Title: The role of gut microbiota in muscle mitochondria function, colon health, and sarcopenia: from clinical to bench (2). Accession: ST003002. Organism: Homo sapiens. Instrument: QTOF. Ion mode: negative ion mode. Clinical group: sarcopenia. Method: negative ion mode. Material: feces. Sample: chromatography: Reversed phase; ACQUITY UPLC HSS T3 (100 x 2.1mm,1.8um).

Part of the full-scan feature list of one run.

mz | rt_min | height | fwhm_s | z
166.865 | 6.68 | 2.7e2 | 5 | -
473.302 | 6.69 | 9.3e2 | 3 | -
493.222 | 6.69 | 9.1e2 | 5 | 1
277.142 | 6.69 | 4.5e2 | 2 | -
443.255 | 6.70 | 6.0e2 | 3 | -
556.217 | 6.70 | 4.6e2 | 8 | -
475.301 | 6.70 | 3.4e2 | 3 | -
327.217 | 6.71 | 4.0e2 | 5 | -
202.153 | 6.72 | 7.8e2 | 25 | -
243.159 | 6.72 | 7.8e2 | 4 | -
222.830 | 6.73 | 4.9e2 | 60 | -
199.764 | 6.73 | 2.5e2 | 3 | -
375.183 | 6.74 | 1.1e3 | 6 | -
652.227 | 6.75 | 6.5e2 | 3 | -
600.207 | 6.75 | 1.2e3 | 3 | 1
454.203 | 6.75 | 1.1e3 | 3 | -
573.188 | 6.75 | 7.0e2 | 2 | -
197.765 | 6.75 | 4.7e2 | 7 | -
537.211 | 6.76 | 5.8e2 | 3 | -
634.888 | 6.76 | 2.4e2 | 2 | -
418.323 | 6.77 | 3.6e2 | 4 | -
257.176 | 6.77 | 3.2e2 | 11 | -
326.013 | 6.77 | 3.0e2 | 6 | -
498.288 | 6.78 | 7.8e2 | 3 | -
495.330 | 6.78 | 4.4e2 | 21 | -
211.946 | 6.79 | 1.1e3 | 32 | -
155.144 | 6.79 | 8.3e2 | 35 | -
198.807 | 6.79 | 2.4e2 | 6 | -
197.905 | 6.80 | 9.8e2 | 49 | -
465.284 | 6.80 | 3.4e2 | 12 | -
397.259 | 6.80 | 3.2e2 | 3 | -
185.119 | 6.80 | 2.7e2 | 3 | -
399.147 | 6.81 | 6.8e2 | 4 | -
417.321 | 6.82 | 1.2e3 | 62 | -
189.860 | 6.82 | 3.9e2 | 4 | -
182.930 | 6.82 | 3.0e2 | 13 | -
199.902 | 6.83 | 3.4e2 | 8 | -
173.013 | 6.84 | 3.8e2 | 50 | -
768.861 | 6.84 | 3.0e2 | 5 | -
101.002 | 6.84 | 2.9e2 | 9 | -
511.272 | 6.85 | 5.0e2 | 6 | -
143.991 | 6.85 | 3.5e2 | 13 | -
183.139 | 6.85 | 3.4e2 | 3 | -
770.863 | 6.85 | 2.8e2 | 3 | -
425.199 | 6.85 | 8.1e2 | 5 | -
325.201 | 6.85 | 4.5e2 | 3 | -
110.984 | 6.85 | 3.7e2 | 16 | -
270.974 | 6.86 | 3.1e2 | 7 | -
191.858 | 6.86 | 3.1e2 | 13 | -
551.303 | 6.87 | 9.2e2 | 5 | 1
520.326 | 6.87 | 4.9e2 | 3 | -
453.058 | 6.87 | 3.8e2 | 2 | -
158.939 | 6.88 | 3.5e2 | 15 | -
491.299 | 6.88 | 3.2e2 | 13 | -
200.904 | 6.88 | 3.1e2 | 2 | -
210.999 | 6.89 | 3.5e2 | 9 | -
391.213 | 6.89 | 3.3e2 | 3 | -
445.253 | 6.89 | 3.1e2 | 3 | -
368.189 | 6.89 | 3.0e2 | 6 | -
443.255 | 6.90 | 1.0e3 | 4 | -
496.025 | 6.90 | 5.5e2 | 3 | -
427.261 | 6.90 | 4.4e2 | 2 | -
162.069 | 6.90 | 3.9e2 | 2 | -
371.162 | 6.90 | 8.5e2 | 3 | -
157.087 | 6.90 | 6.1e2 | 4 | -
491.207 | 6.90 | 6.0e2 | 6 | -
498.023 | 6.90 | 5.8e2 | 3 | -
435.132 | 6.90 | 4.8e2 | 3 | -
177.092 | 6.90 | 4.3e2 | 2 | -
554.202 | 6.91 | 4.8e2 | 10 | -
364.938 | 6.92 | 3.1e2 | 8 | -
187.134 | 6.93 | 8.7e2 | 4 | -
479.300 | 6.93 | 5.0e2 | 8 | -
194.956 | 6.95 | 3.8e2 | 26 | -
448.305 | 6.95 | 8.3e2 | 3 | -
983.989 | 6.95 | 3.9e2 | 111 | -
634.888 | 6.95 | 3.1e2 | 6 | -
493.292 | 6.95 | 2.6e2 | 3 | -
325.201 | 6.96 | 4.7e2 | 4 | -
189.861 | 6.96 | 3.1e2 | 5 | -
515.302 | 6.96 | 2.7e2 | 5 | -
513.285 | 6.96 | 2.7e2 | 3 | -
153.868 | 6.98 | 3.6e2 | 11 | -
143.108 | 6.99 | 1.0e3 | 5 | -
369.173 | 6.99 | 5.1e2 | 9 | -
256.822 | 6.99 | 2.8e2 | 5 | -
494.226 | 7.00 | 4.8e2 | 5 | -
309.206 | 7.00 | 7.9e2 | 3 | -
210.999 | 7.00 | 3.6e2 | 19 | -
379.212 | 7.01 | 3.2e2 | 2 | -
197.964 | 7.01 | 2.5e2 | 3 | -
239.165 | 7.02 | 5.6e2 | 2 | -
258.819 | 7.02 | 3.0e2 | 6 | -
405.264 | 7.03 | 4.7e2 | 2 | -
279.158 | 7.03 | 3.4e2 | 2 | -
270.974 | 7.03 | 2.5e2 | 4 | -
339.253 | 7.04 | 3.5e2 | 2 | -
399.219 | 7.04 | 3.4e2 | 7 | -
572.183 | 7.04 | 2.9e2 | 4 | -
269.175 | 7.05 | 3.2e2 | 4 | -
410.230 | 7.06 | 7.3e2 | 6 | -
197.930 | 7.07 | 2.8e2 | 3 | -
634.889 | 7.07 | 2.7e2 | 9 | -
427.261 | 7.08 | 1.2e3 | 3 | 1
387.254 | 7.08 | 4.2e2 | 2 | -
465.284 | 7.08 | 3.1e2 | 10 | -
157.088 | 7.09 | 2.7e2 | 5 | -
224.826 | 7.10 | 3.0e2 | 9 | -
439.269 | 7.11 | 2.4e2 | 7 | -
311.222 | 7.12 | 9.3e2 | 3 | -
327.217 | 7.13 | 6.4e2 | 2 | -
511.363 | 7.13 | 4.7e2 | 8 | -
593.332 | 7.14 | 6.5e2 | 4 | -
491.299 | 7.14 | 2.6e2 | 5 | -
448.305 | 7.14 | 7.1e2 | 2 | -
220.872 | 7.14 | 3.0e2 | 4 | -
155.865 | 7.15 | 3.2e2 | 4 | -
194.955 | 7.15 | 2.8e2 | 5 | -
410.230 | 7.16 | 9.0e2 | 3 | -
240.924 | 7.16 | 2.3e2 | 5 | -
423.273 | 7.17 | 5.8e2 | 21 | -
220.845 | 7.17 | 3.2e2 | 10 | -
511.323 | 7.17 | 3.1e2 | 6 | -
356.171 | 7.18 | 3.9e2 | 2 | -
143.991 | 7.18 | 3.0e2 | 3 | -
269.248 | 7.19 | 5.9e2 | 54 | -
513.287 | 7.19 | 3.7e2 | 10 | -
257.175 | 7.20 | 4.7e2 | 8 | -
768.862 | 7.20 | 3.1e2 | 7 | -
425.246 | 7.21 | 4.7e2 | 3 | -
469.313 | 7.21 | 3.3e2 | 2 | -
393.227 | 7.21 | 2.5e2 | 8 | -
495.330 | 7.22 | 8.7e2 | 29 | -
550.109 | 7.22 | 6.7e2 | 3 | -
552.107 | 7.22 | 5.0e2 | 3 | -
449.290 | 7.22 | 3.5e2 | 2 | -
447.229 | 7.23 | 3.0e2 | 3 | -
399.220 | 7.24 | 8.6e2 | 5 | -
509.309 | 7.24 | 4.5e2 | 19 | -
158.126 | 7.24 | 2.7e2 | 3 | -
427.215 | 7.24 | 9.6e2 | 6 | -
422.099 | 7.24 | 5.0e2 | 2 | -
173.013 | 7.25 | 3.3e2 | 19 | -
155.865 | 7.27 | 3.3e2 | 6 | -
172.884 | 7.28 | 5.9e2 | 25 | -
487.341 | 7.29 | 1.1e3 | 4 | 1
523.318 | 7.29 | 5.1e2 | 3 | -
425.289 | 7.29 | 2.8e2 | 2 | -
305.176 | 7.29 | 6.1e2 | 3 | -
397.258 | 7.29 | 5.5e2 | 3 | -
493.313 | 7.30 | 5.1e2 | 37 | -
373.214 | 7.30 | 3.1e2 | 3 | -
210.949 | 7.31 | 9.0e2 | 46 | -
145.865 | 7.31 | 4.7e2 | 62 | -
297.168 | 7.31 | 3.5e2 | 6 | -
203.832 | 7.31 | 2.5e2 | 2 | -
199.902 | 7.32 | 4.3e2 | 31 | -
119.947 | 7.32 | 4.1e2 | 12 | -
101.002 | 7.32 | 3.7e2 | 15 | -
194.956 | 7.32 | 3.2e2 | 9 | -
634.888 | 7.32 | 3.0e2 | 6 | -
591.188 | 7.32 | 2.3e2 | 3 | -
955.968 | 7.33 | 5.0e2 | 350 | -
529.866 | 7.33 | 2.8e2 | 8 | -
511.324 | 7.34 | 2.7e2 | 6 | -
552.316 | 7.34 | 4.6e2 | 3 | -
525.297 | 7.34 | 3.7e2 | 3 | -
472.122 | 7.34 | 3.5e2 | 4 | -
424.245 | 7.36 | 4.6e2 | 3 | -
313.238 | 7.36 | 4.6e2 | 2 | -
768.863 | 7.36 | 3.0e2 | 3 | -
652.229 | 7.37 | 4.2e2 | 2 | -
189.861 | 7.37 | 3.4e2 | 4 | -
399.221 | 7.37 | 3.2e2 | 3 | -
191.858 | 7.37 | 3.0e2 | 14 | -
389.268 | 7.39 | 5.6e2 | 3 | -
455.205 | 7.39 | 3.3e2 | 2 | -
499.916 | 7.40 | 3.3e2 | 13 | -
770.863 | 7.40 | 2.7e2 | 5 | -
482.286 | 7.41 | 6.5e2 | 3 | -
650.864 | 7.41 | 2.4e2 | 4 | -
351.229 | 7.42 | 8.8e2 | 3 | -
378.249 | 7.43 | 8.0e2 | 3 | -
513.285 | 7.43 | 3.4e2 | 4 | -
634.887 | 7.43 | 3.0e2 | 2 | -
512.270 | 7.43 | 2.5e2 | 2 | -
545.206 | 7.44 | 3.2e2 | 2 | -
552.125 | 7.45 | 6.2e2 | 3 | -
473.286 | 7.45 | 5.1e2 | 2 | -
454.279 | 7.46 | 6.5e2 | 2 | -
1061.481 | 7.47 | 5.2e2 | 3 | -
592.203 | 7.48 | 2.9e2 | 2 | -
531.197 | 7.48 | 2.8e2 | 4 | -
402.150 | 7.49 | 6.0e2 | 3 | -
395.188 | 7.49 | 5.4e2 | 4 | -
529.199 | 7.49 | 5.1e2 | 14 | -
446.139 | 7.49 | 4.7e2 | 3 | -
376.099 | 7.49 | 4.3e2 | 2 | -
243.790 | 7.50 | 4.9e2 | 29 | -
450.293 | 7.50 | 3.1e2 | 2 | -
